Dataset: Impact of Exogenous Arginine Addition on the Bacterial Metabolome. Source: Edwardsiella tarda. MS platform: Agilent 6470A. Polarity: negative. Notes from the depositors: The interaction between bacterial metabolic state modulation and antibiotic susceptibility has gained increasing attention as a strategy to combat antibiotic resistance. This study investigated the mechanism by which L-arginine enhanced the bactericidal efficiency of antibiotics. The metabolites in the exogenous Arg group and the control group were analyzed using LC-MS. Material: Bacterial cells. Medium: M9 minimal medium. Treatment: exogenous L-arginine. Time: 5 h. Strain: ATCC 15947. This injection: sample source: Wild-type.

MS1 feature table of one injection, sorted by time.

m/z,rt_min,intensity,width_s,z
267.005,7.03,3.8e5,8,-
116.931,7.04,4.7e5,31,-
238.931,7.05,1.7e6,130,-
355.210,7.05,1.4e6,5,-
300.902,7.05,4.4e5,58,-
301.121,7.06,1.7e6,6,-
423.215,7.06,1.6e6,11,-
508.267,7.06,1.3e6,6,-
573.206,7.06,1.1e6,9,-
334.906,7.06,8.7e5,103,-
483.272,7.06,6.6e5,9,-
641.193,7.06,5.7e5,9,-
338.874,7.06,4.0e5,31,-
571.022,7.06,3.8e5,4,-
505.218,7.07,3.6e6,10,1
269.212,7.07,1.9e6,10,1
222.077,7.07,1.2e6,4,-
104.953,7.07,1.0e6,92,-
154.050,7.07,5.2e5,94,-
304.914,7.07,5.1e5,83,-
178.948,7.07,4.5e5,88,-
257.175,7.08,2.0e6,4,-
279.157,7.08,9.1e5,4,-
311.186,7.09,4.7e5,2,-
249.113,7.10,9.8e5,4,-
339.155,7.10,3.8e5,2,-
421.236,7.11,7.4e5,101,-
453.226,7.11,4.4e5,9,-
281.137,7.12,1.7e6,4,-
374.906,7.12,1.1e6,106,-
112.963,7.12,8.9e5,10,-
480.273,7.12,8.6e5,11,-
368.889,7.13,4.5e5,60,-
578.869,7.13,4.3e5,63,-
113.006,7.14,9.9e5,59,-
251.201,7.14,5.6e5,4,-
295.191,7.14,5.4e5,4,-
250.964,7.14,4.5e5,86,-
129.054,7.14,3.8e5,70,-
543.296,7.15,9.9e5,4,1
241.180,7.15,8.5e5,6,-
243.196,7.15,4.3e5,7,-
313.078,7.16,1.0e6,5,-
287.121,7.17,8.0e5,5,-
336.221,7.17,4.1e5,2,-
396.242,7.18,1.1e6,4,-
160.976,7.19,2.2e6,135,-
514.893,7.19,1.5e6,107,-
394.199,7.19,1.3e6,4,-
317.951,7.19,1.2e6,109,-
656.885,7.19,1.1e6,105,-
327.217,7.20,1.4e6,4,-
377.004,7.20,1.1e6,5,-
208.097,7.20,1.0e6,4,-
395.204,7.20,6.3e5,4,-
111.019,7.20,4.5e5,122,-
170.943,7.21,8.3e5,85,-
420.213,7.22,8.4e5,4,-
339.166,7.23,9.4e5,45,-
337.118,7.23,4.8e5,5,-
115.943,7.23,4.2e5,19,-
418.973,7.24,9.4e5,6,-
175.958,7.24,7.3e5,103,-
181.975,7.24,5.9e5,98,-
115.923,7.24,4.0e5,28,-
535.248,7.24,3.9e5,4,-
462.964,7.25,6.3e5,5,-
277.180,7.26,1.4e6,4,-
345.168,7.26,5.6e5,4,-
288.085,7.27,1.8e6,4,-
356.072,7.27,1.4e6,4,-
334.091,7.27,1.2e6,4,-
146.996,7.27,6.5e5,93,-
424.060,7.27,5.2e5,4,-
367.150,7.27,4.7e5,3,-
376.903,7.27,4.1e5,44,-
112.963,7.29,8.4e5,5,-
316.957,7.29,3.9e5,51,-
282.981,7.30,5.6e5,6,-
385.938,7.31,7.5e5,99,-
402.893,7.31,7.2e5,91,-
185.077,7.31,5.8e5,4,-
453.926,7.31,5.2e5,85,-
478.257,7.31,4.7e5,4,-
300.254,7.33,4.8e5,7,-
198.931,7.34,2.3e6,149,-
492.273,7.34,1.0e6,7,1
306.919,7.36,1.9e6,103,-
510.881,7.36,6.0e5,85,-
283.146,7.36,5.1e5,5,-
247.170,7.37,1.3e6,4,1
277.144,7.38,1.5e6,6,1
112.962,7.38,9.8e5,6,-
239.067,7.38,9.3e5,4,-
362.940,7.38,7.2e5,100,-
482.288,7.39,1.4e6,8,1
318.952,7.39,4.5e5,82,-
387.286,7.40,1.7e6,4,1
271.191,7.40,5.2e5,4,-
265.148,7.41,4.8e5,7,-
